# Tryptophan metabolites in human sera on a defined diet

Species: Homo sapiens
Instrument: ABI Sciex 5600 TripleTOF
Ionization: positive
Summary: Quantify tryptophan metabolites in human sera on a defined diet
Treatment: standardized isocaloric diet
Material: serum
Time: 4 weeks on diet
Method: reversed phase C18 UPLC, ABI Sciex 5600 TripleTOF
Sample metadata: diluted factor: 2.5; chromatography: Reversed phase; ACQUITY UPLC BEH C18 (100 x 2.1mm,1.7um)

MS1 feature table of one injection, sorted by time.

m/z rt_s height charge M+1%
137.072 405 4.4e2 - -
325.260 405 3.4e2 - -
327.116 405 3.0e2 - -
146.074 405 2.5e2 - -
109.074 405 1.5e2 - -
151.040 405 1.3e2 - -
191.959 405 1.2e2 - -
182.102 405 1.2e2 - -
355.114 405 1.1e2 - -
172.116 405 6.5e1 - -
137.109 407 4.7e2 - -
119.096 407 3.1e2 - -
225.134 407 2.3e2 - -
165.107 407 2.0e2 - -
245.101 407 1.5e2 - -
246.197 407 1.4e2 - -
237.136 407 1.2e2 - -
243.147 407 9.2e1 - -
370.327 407 6.2e1 - -
158.168 407 5.8e1 - -
139.052 407 4.7e1 - -
186.169 410 9.8e1 - -
241.910 410 9.3e1 - -
200.095 410 5.0e1 - -
157.113 410 3.9e1 - -
57.937 410 3.4e1 - -
139.124 412 6.5e2 - -
218.993 412 3.5e2 - -
167.124 412 3.4e2 - -
193.986 412 1.8e2 - -
93.078 412 1.1e2 - -
68.998 412 6.6e1 - -
111.127 412 4.5e1 - -
267.150 414 3.7e2 - -
155.122 414 2.8e2 - -
245.164 414 2.4e2 - -
227.153 414 2.4e2 - -
209.139 414 1.3e2 - -
253.211 414 9.7e1 - -
171.164 414 5.3e1 - -
239.115 416 6.9e2 1 25
251.212 416 1.8e2 - -
197.102 416 1.5e2 - -
249.138 416 1.4e2 - -
167.934 416 9.7e1 - -
112.087 416 6.8e1 - -
138.000 416 6.5e1 - -
243.153 416 5.4e1 - -
313.182 419 2.1e2 - -
175.994 419 2.1e2 - -
193.104 419 1.9e2 - -
203.075 419 1.8e2 - -
220.204 419 1.7e2 - -
392.336 419 1.4e2 - -
221.176 419 1.1e2 - -
186.241 419 1.1e2 - -
135.057 419 1.0e2 - -
81.942 419 1.0e2 - -
98.992 419 1.0e2 - -
158.095 419 9.7e1 - -
91.511 419 8.3e1 - -
123.128 419 7.5e1 - -
131.130 419 6.6e1 - -
97.073 419 6.2e1 - -
147.969 419 5.0e1 - -
74.942 419 5.0e1 - -
138.068 419 4.9e1 - -
334.208 421 6.5e2 - -
241.096 421 3.2e2 - -
155.094 421 1.0e2 - -
131.979 421 9.3e1 - -
111.053 421 8.6e1 - -
138.992 421 8.1e1 - -
225.984 421 6.6e1 - -
122.092 421 5.6e1 - -
168.081 421 5.1e1 - -
131.962 421 4.6e1 - -
79.060 421 4.5e1 - -
352.355 423 6.4e2 - -
236.966 423 4.3e2 - -
190.953 423 4.1e2 - -
208.965 423 3.8e2 - -
310.236 423 3.7e2 - -
114.981 423 3.2e2 - -
257.168 423 2.5e2 - -
141.001 423 2.3e2 - -
113.045 423 2.0e2 - -
383.339 423 1.8e2 - -
149.058 423 1.8e2 - -
56.968 423 1.6e2 - -
94.073 423 1.5e2 - -
465.325 423 1.4e2 - -
181.139 423 1.4e2 - -
158.168 423 1.3e2 - -
129.981 423 1.2e2 - -
253.132 423 1.2e2 - -
125.975 423 1.2e2 - -
392.284 423 1.2e2 - -
218.131 423 1.2e2 - -
144.998 423 1.0e2 - -
